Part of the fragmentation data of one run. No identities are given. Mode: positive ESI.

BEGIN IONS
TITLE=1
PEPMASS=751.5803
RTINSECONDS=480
115.112 107
173.149 151
175.136 115
233.169 96
530.292 88
743.050 93
743.560 88
748.499 104
749.403 107
751.570 999
END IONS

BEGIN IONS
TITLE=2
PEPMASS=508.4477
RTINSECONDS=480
133.083 208
221.136 92
239.147 84
283.173 118
313.314 97
427.338 999
428.343 358
463.393 365
464.396 124
508.455 783
END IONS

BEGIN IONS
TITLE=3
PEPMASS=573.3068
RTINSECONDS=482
142.938 102
237.071 56
243.152 51
307.210 59
355.223 54
425.312 95
494.431 100
495.442 105
570.876 51
573.302 999
END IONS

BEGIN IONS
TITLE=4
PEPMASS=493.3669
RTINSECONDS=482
173.152 439
231.192 326
243.175 375
481.867 574
482.371 999
484.349 696
484.847 520
485.348 371
490.384 307
493.361 936
END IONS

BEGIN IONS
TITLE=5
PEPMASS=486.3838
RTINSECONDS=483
115.111 200
117.089 438
142.113 219
173.153 314
174.162 209
211.094 219
231.194 304
312.214 228
405.367 209
486.382 999
END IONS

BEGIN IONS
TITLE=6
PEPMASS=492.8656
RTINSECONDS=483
115.111 333
173.153 370
233.172 184
481.871 445
482.372 264
482.874 187
484.348 420
484.852 215
490.384 252
492.861 999
END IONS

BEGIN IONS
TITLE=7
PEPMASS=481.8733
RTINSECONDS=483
115.110 606
117.091 347
173.152 999
203.168 149
231.194 318
289.230 262
298.738 151
347.277 178
463.393 181
481.867 478
END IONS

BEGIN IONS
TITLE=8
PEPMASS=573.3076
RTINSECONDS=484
142.938 104
195.067 73
208.953 59
365.131 76
405.288 59
469.343 99
493.401 59
494.440 212
495.431 110
573.304 999
END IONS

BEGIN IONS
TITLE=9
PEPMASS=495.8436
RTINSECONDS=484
115.110 338
173.152 306
243.176 342
484.349 516
484.850 542
485.350 468
492.863 844
493.361 651
493.863 336
495.839 999
END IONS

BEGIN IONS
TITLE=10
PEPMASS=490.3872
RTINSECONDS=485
115.111 212
173.153 480
231.194 238
243.173 209
272.196 197
481.870 999
482.370 579
484.346 607
484.850 275
490.382 557
END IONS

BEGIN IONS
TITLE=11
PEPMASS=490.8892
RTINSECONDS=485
115.111 333
173.153 612
243.175 321
269.717 406
301.212 262
481.870 999
482.370 780
482.875 331
484.346 899
484.850 467
END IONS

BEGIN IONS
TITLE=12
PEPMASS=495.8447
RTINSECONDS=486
173.151 411
214.155 243
231.197 259
243.174 203
484.345 668
484.851 462
492.861 873
493.364 999
493.861 201
495.839 857
END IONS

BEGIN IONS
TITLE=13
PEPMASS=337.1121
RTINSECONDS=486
283.201 999
335.189 999
335.222 863
END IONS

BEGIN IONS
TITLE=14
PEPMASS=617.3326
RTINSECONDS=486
142.939 94
307.238 79
361.268 104
449.325 85
495.350 85
497.378 174
537.367 94
538.467 210
539.480 82
617.331 999
END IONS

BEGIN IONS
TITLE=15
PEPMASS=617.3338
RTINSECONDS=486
142.935 54
239.082 57
265.098 42
317.243 38
405.287 52
497.374 48
499.398 44
538.463 169
539.474 65
617.327 999
END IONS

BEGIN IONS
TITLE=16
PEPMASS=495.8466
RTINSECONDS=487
173.152 207
214.153 161
243.175 344
484.346 448
484.847 309
485.349 282
492.863 999
493.362 575
493.867 362
495.840 774
END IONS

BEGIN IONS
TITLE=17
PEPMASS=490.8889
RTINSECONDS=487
115.110 361
173.152 856
214.152 298
243.174 212
481.868 999
482.372 578
482.873 188
484.348 701
484.846 550
490.884 210
END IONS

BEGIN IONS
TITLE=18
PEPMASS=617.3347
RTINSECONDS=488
142.937 56
195.061 59
239.088 123
317.243 50
497.374 102
498.382 51
537.368 50
537.430 57
538.466 306
617.329 999
END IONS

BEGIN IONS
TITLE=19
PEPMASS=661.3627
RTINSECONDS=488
361.269 78
511.358 78
538.463 168
539.459 63
541.406 188
542.411 67
581.472 60
582.487 69
616.441 127
661.355 999
END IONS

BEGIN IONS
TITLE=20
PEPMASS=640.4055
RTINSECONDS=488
176.142 99
181.151 93
515.390 639
516.394 172
559.417 999
560.419 412
561.420 147
594.443 169
621.497 109
638.525 102
END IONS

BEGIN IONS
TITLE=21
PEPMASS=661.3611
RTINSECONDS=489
142.936 39
239.087 36
265.100 27
283.109 29
317.244 29
541.408 125
542.409 57
582.495 33
583.495 41
661.356 999
END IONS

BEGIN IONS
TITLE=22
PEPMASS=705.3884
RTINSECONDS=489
265.103 92
365.135 256
388.011 74
515.391 83
585.431 395
586.435 164
605.448 71
617.331 89
625.422 101
705.383 999
END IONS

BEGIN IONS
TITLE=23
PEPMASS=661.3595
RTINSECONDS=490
142.937 33
243.119 26
537.368 27
541.406 153
542.410 41
543.408 31
581.448 30
582.488 52
583.520 26
661.357 999
END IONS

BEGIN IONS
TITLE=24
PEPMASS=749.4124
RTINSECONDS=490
231.192 293
269.719 303
298.735 143
629.461 300
630.467 218
656.504 140
661.351 228
743.554 140
745.526 198
749.410 999
END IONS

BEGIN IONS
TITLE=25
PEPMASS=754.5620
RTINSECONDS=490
117.089 145
173.152 339
291.212 114
750.406 131
751.411 117
751.576 999
752.078 794
752.408 142
752.575 353
754.551 819
END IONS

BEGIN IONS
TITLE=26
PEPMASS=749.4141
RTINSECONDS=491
115.110 77
173.151 172
231.196 66
269.716 69
626.513 108
629.459 238
630.460 125
631.456 88
648.472 92
749.411 999
END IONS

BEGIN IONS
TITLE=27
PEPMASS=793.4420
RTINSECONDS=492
283.111 50
585.438 45
671.561 47
673.487 278
674.484 58
692.497 94
705.383 72
706.374 119
713.543 66
793.438 999
END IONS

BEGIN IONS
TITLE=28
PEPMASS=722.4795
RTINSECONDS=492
589.456 95
598.488 125
625.480 92
626.516 460
627.515 102
642.512 999
643.518 371
644.523 99
647.474 371
647.548 82
END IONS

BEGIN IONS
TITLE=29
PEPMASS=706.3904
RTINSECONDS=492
239.081 113
283.112 78
365.129 84
405.288 78
585.434 907
586.435 325
587.435 113
626.497 79
626.516 108
706.387 999
END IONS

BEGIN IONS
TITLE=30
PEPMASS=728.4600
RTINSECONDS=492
121.105 52
362.961 49
603.442 999
604.445 325
605.446 161
643.552 47
647.468 462
648.476 237
649.476 99
END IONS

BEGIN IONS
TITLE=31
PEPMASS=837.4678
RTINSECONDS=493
705.378 167
717.512 209
718.525 117
735.528 201
736.528 214
737.539 141
749.418 91
750.413 89
835.610 107
837.458 999
END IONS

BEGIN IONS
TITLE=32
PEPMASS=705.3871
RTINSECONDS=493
195.060 22
239.087 33
365.136 35
405.291 23
585.430 159
586.438 68
604.436 22
605.453 28
626.511 31
705.381 999
END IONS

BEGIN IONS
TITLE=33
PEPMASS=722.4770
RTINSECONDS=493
253.031 67
255.031 62
598.488 75
625.477 115
626.520 264
627.522 97
642.512 999
643.516 486
644.517 110
647.471 291
END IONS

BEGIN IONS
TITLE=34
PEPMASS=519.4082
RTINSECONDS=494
231.195 203
243.173 222
269.716 315
347.282 215
510.890 999
511.392 871
511.892 471
513.371 300
513.864 362
519.401 643
END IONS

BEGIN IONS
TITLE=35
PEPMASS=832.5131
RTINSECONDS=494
707.460 62
708.484 61
717.506 93
730.580 52
731.563 86
732.570 85
735.523 999
736.521 372
737.530 92
749.405 97
END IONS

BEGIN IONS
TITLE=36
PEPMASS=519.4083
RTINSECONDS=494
115.111 250
173.152 300
231.193 180
298.743 162
510.891 999
511.391 708
511.894 290
513.368 369
513.871 221
519.404 851
END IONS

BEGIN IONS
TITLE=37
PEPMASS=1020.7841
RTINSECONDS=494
107.050 20
115.110 23
117.088 33
173.151 72
231.192 50
233.169 22
289.234 23
347.281 21
1003.739 29
1020.776 999
END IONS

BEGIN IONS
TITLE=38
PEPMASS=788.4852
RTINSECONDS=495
233.179 48
673.485 175
674.504 48
687.533 67
688.557 58
691.496 999
692.501 500
693.510 151
706.387 54
786.624 58
END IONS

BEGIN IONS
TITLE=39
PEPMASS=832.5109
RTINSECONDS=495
717.510 100
731.576 114
732.579 94
735.524 999
736.528 488
737.530 138
738.521 78
749.411 84
750.411 58
830.666 148
END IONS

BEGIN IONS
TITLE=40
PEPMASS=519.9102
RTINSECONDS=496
115.111 147
173.152 254
231.193 108
269.718 115
510.892 999
511.391 560
511.892 153
513.368 349
513.869 202
519.908 330
END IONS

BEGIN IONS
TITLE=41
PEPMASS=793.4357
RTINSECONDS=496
127.113 43
673.488 247
674.489 74
691.508 38
692.499 91
693.496 126
713.541 66
732.952 43
791.587 66
793.435 999
END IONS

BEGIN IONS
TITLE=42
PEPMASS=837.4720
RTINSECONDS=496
181.173 71
717.513 270
718.513 151
736.525 239
737.527 131
738.523 77
749.412 111
757.563 83
758.564 71
837.460 999
END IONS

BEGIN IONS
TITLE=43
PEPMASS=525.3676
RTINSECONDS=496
173.152 264
243.173 236
513.366 209
513.869 679
514.372 281
521.883 486
522.383 999
522.886 464
523.386 234
525.361 486
END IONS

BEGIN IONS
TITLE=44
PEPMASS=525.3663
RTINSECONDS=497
173.153 283
214.154 297
513.369 281
513.872 511
514.370 308
521.882 741
522.383 999
522.885 619
523.388 303
525.362 408
END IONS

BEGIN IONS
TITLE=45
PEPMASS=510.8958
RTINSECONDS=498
115.110 361
117.090 224
173.152 999
214.154 233
231.194 377
233.172 234
243.174 224
269.717 328
298.738 221
510.891 843
END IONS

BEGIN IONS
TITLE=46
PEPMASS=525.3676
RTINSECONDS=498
173.152 165
231.194 183
513.369 224
513.870 529
514.371 309
521.881 721
522.383 999
522.885 800
523.383 159
525.363 473
END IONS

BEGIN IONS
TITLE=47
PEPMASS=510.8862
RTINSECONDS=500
115.112 430
117.091 437
173.153 999
175.130 417
214.153 394
231.195 312
269.717 260
272.197 214
298.738 273
510.893 559
END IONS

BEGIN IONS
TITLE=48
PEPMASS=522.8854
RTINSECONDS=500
115.111 273
173.153 570
214.152 274
243.174 308
511.392 607
511.894 273
513.368 999
513.870 482
519.908 415
522.886 385
END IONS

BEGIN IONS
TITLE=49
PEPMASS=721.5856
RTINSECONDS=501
145.120 999
146.124 99
168.117 111
215.166 80
217.180 137
234.174 84
290.235 99
301.267 92
331.223 88
571.913 99
END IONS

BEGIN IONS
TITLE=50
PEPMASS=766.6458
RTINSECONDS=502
145.121 385
146.124 127
217.180 277
289.239 160
339.114 66
361.295 102
495.439 66
505.424 100
650.532 72
766.640 999
END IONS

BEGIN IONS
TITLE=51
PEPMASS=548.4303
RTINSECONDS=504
115.111 134
173.151 129
231.196 170
298.731 124
481.870 145
539.912 586
540.412 423
540.914 165
542.388 343
548.423 999
END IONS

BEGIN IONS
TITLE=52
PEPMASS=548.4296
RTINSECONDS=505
115.111 125
117.090 125
173.151 281
231.192 115
298.739 115
539.911 999
540.414 541
542.392 234
542.890 183
548.425 864
END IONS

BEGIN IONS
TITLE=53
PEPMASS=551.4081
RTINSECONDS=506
173.151 351
231.193 351
539.910 814
540.414 981
540.913 371
542.393 754
548.425 989
548.926 999
549.426 376
551.402 916
END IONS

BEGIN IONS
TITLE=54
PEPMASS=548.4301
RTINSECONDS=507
115.110 150
117.090 114
173.152 353
269.715 134
539.911 855
540.413 522
540.915 184
542.388 333
542.889 160
548.425 999
END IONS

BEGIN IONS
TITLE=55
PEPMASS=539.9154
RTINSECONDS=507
115.111 223
117.090 212
173.152 510
214.154 139
231.192 300
233.173 206
269.723 142
298.741 275
347.285 160
539.912 999
END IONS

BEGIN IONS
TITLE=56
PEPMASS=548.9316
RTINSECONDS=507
115.111 196
173.153 344
269.717 226
298.740 158
539.912 999
540.413 574
540.915 221
542.387 337
542.890 198
548.926 671
END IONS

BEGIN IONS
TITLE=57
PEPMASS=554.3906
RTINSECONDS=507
173.152 234
214.156 175
542.387 252
542.890 281
543.391 288
550.902 865
551.404 999
551.906 835
552.405 329
554.383 799
END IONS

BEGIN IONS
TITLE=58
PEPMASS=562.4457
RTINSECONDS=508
231.192 143
550.868 156
551.893 143
553.928 446
554.437 321
558.885 174
559.384 170
559.893 183
560.398 143
562.441 999
END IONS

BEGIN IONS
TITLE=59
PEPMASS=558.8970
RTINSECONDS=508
115.107 143
174.156 132
232.189 159
280.190 280
309.707 170
550.378 593
550.874 313
553.921 159
554.455 269
558.889 999
END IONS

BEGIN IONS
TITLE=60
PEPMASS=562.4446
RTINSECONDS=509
117.090 93
550.857 89
551.386 91
553.928 173
554.431 126
554.913 86
558.891 131
559.392 160
559.885 144
562.442 999
END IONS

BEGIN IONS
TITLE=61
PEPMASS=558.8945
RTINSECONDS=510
115.110 250
173.151 300
550.370 406
550.883 216
551.380 183
553.931 283
555.384 127
555.900 103
556.438 127
558.893 999
END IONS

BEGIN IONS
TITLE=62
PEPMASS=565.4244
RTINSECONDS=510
117.090 170
173.152 257
278.228 147
539.919 156
553.928 463
554.434 376
562.440 743
562.943 999
563.382 160
563.444 518
END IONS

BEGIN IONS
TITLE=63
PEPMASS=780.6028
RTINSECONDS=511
115.073 98
232.195 106
299.217 94
429.776 90
553.398 94
669.892 94
773.090 94
777.643 111
778.531 94
780.592 999
END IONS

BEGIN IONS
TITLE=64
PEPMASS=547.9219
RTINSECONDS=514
115.111 287
173.151 513
231.194 183
233.172 193
272.193 164
539.911 999
540.413 887
540.912 262
542.391 461
542.888 299
END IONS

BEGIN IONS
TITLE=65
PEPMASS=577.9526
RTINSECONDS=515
117.093 164
159.140 183
173.148 297
206.135 164
308.249 221
531.299 196
568.933 411
569.446 480
571.414 582
577.948 999
END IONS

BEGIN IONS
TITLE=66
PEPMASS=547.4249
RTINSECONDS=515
173.151 319
175.124 167
233.168 182
269.713 152
272.202 160
539.914 999
540.409 490
540.911 475
542.388 133
544.387 137
END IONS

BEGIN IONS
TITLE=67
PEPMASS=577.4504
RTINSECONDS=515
117.088 88
173.152 170
233.175 104
269.715 90
301.218 151
568.933 511
569.435 331
570.430 85
571.411 125
577.446 999
END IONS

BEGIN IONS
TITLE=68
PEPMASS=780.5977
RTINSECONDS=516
115.075 59
115.112 72
145.122 59
173.152 177
175.131 82
337.099 79
497.334 61
772.082 84
773.098 57
780.592 999
END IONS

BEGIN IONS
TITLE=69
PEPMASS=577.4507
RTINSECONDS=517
173.151 226
233.172 98
270.218 84
298.740 107
568.931 578
569.436 375
569.937 146
571.407 150
571.911 89
577.445 999
END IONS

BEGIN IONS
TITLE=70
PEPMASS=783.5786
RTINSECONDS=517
115.110 203
117.089 127
175.130 152
298.735 79
371.242 96
772.590 102
780.591 694
781.093 999
781.598 596
783.573 700
END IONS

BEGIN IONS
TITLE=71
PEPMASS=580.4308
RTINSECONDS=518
115.111 179
173.153 305
568.933 375
569.434 341
571.408 205
571.913 179
577.448 652
577.948 865
578.450 332
580.425 999
END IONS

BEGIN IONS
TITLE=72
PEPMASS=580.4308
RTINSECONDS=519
115.111 180
173.152 234
568.934 381
569.435 332
569.934 193
571.409 198
577.446 706
577.948 680
578.448 317
580.425 999
END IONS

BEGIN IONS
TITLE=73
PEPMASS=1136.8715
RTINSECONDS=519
115.110 67
117.089 35
141.107 35
173.153 70
231.194 40
347.270 37
353.165 37
576.386 42
1119.818 42
1136.857 999
END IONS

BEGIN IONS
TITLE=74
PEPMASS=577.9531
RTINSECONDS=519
115.111 109
173.152 255
231.194 115
269.718 106
568.933 627
569.434 409
569.936 181
571.412 145
571.910 101
577.949 999
END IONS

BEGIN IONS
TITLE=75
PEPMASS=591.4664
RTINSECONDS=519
115.111 97
173.153 140
365.128 78
582.945 178
583.452 133
587.900 95
588.415 137
588.911 73
589.411 123
591.462 999
END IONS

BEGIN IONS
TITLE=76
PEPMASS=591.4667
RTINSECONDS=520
115.109 65
173.152 66
174.153 44
582.948 94
583.452 106
587.917 97
588.409 145
588.913 169
589.402 47
591.463 999
END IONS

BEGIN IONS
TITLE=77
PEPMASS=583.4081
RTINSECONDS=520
173.152 130
214.154 101
571.412 137
571.913 163
572.414 132
579.924 692
580.425 999
580.928 739
581.428 240
583.404 424
END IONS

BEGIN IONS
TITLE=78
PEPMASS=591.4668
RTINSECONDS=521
115.113 74
173.151 164
289.234 50
582.950 127
583.450 76
583.949 54
588.409 150
588.905 82
589.409 68
591.462 999
END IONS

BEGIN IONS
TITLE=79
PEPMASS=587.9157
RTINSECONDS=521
173.154 251
579.399 405
579.894 204
582.950 337
583.457 112
583.955 109
584.408 254
584.907 148
585.450 98
587.909 999
END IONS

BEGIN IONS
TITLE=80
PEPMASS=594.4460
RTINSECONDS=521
173.155 74
231.192 133
347.277 71
582.948 132
583.454 136
591.391 95
591.464 999
591.964 753
592.461 523
594.441 430
END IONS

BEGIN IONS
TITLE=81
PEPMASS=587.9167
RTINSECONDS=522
115.111 106
117.090 111
173.152 164
231.193 83
579.397 159
579.900 219
582.949 162
583.449 147
584.418 77
587.911 999
END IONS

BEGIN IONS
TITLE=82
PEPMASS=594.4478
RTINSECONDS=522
115.107 122
569.440 101
582.946 232
583.448 198
583.952 122
591.388 140
591.463 999
591.964 729
592.467 443
594.444 522
END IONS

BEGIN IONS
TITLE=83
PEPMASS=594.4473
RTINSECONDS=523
115.112 88
173.151 188
175.134 105
568.936 112
583.956 131
591.461 999
591.888 95
591.965 763
592.465 677
594.444 603
END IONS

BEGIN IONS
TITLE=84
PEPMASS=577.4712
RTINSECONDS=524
115.111 516
117.090 228
173.153 999
185.132 322
214.153 374
231.194 628
233.174 308
243.175 383
269.718 217
289.236 241
END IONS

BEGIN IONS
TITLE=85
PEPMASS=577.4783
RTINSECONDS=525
115.109 195
117.091 186
173.152 373
231.193 139
269.719 175
568.931 999
569.434 671
569.935 297
571.410 236
571.913 177
END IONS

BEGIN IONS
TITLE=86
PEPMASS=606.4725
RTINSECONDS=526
117.089 100
173.154 114
231.194 91
233.173 111
269.712 94
365.139 213
414.813 97
597.957 299
598.451 245
606.466 999
END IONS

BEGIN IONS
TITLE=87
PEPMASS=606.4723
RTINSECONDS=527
115.109 71
173.152 80
233.174 51
298.741 54
328.258 65
597.954 378
598.451 165
600.425 151
600.932 66
606.467 999
END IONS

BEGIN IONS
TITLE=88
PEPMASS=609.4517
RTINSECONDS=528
115.112 190
117.091 126
173.154 215
597.955 335
598.456 147
598.954 207
606.466 976
606.969 999
607.471 398
609.451 814
END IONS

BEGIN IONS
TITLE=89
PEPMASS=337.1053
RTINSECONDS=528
107.965 131
112.086 68
142.120 75
179.134 65
184.890 81
278.082 59
319.290 47
335.175 44
335.215 106
337.102 999
END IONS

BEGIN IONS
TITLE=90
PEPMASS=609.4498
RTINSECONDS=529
173.153 236
231.194 100
597.954 291
598.456 195
598.963 165
600.428 101
606.467 762
606.970 680
607.472 292
609.448 999
END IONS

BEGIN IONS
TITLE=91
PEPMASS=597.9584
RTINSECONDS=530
115.110 270
117.090 211
173.151 625
231.194 337
233.174 252
269.716 191
272.194 135
298.741 239
405.321 128
597.954 999
END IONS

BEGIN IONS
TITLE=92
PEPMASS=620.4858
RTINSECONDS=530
117.092 104
231.192 94
233.168 99
609.915 101
611.964 242
612.470 104
616.925 114
617.428 133
618.424 91
620.483 999
END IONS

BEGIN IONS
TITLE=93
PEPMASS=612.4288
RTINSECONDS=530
115.110 91
173.152 59
600.432 112
600.930 160
601.429 71
608.945 958
609.445 999
609.949 573
610.447 278
612.424 294
END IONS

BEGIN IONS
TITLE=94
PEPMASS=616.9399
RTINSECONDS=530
115.111 210
117.090 290
173.151 182
231.194 210
269.713 176
608.419 204
611.971 216
613.428 238
614.476 216
616.935 999
END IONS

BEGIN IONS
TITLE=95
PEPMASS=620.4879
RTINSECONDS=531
173.151 115
231.191 58
289.240 62
612.472 63
616.938 99
617.432 175
617.939 90
618.130 60
618.444 62
620.483 999
END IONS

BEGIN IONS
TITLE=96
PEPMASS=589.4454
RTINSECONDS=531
115.072 227
115.111 355
173.152 999
175.132 273
231.192 401
232.200 381
233.173 450
291.219 256
349.258 197
407.303 256
END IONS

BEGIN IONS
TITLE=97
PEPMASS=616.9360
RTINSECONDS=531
173.155 169
608.417 221
608.923 138
609.425 135
611.973 221
612.471 203
612.980 138
613.429 191
613.476 172
616.931 999
END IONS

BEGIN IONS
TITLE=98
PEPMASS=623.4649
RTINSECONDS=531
115.109 81
117.091 82
231.195 81
289.235 82
612.467 171
619.914 159
620.483 668
620.985 999
621.487 415
623.462 493
END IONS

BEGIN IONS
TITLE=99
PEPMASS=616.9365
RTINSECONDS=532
117.091 63
173.152 191
231.196 97
597.952 152
608.422 206
608.917 98
611.966 182
612.468 124
613.424 147
616.931 999
END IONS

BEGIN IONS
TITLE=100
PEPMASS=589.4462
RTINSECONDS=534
115.110 299
117.091 222
173.152 999
174.153 162
175.132 492
231.194 599
233.175 574
261.204 153
291.216 382
349.258 215
END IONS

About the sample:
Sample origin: Homo sapiens
Instrument: maXis
Sample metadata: material: skin swab
Data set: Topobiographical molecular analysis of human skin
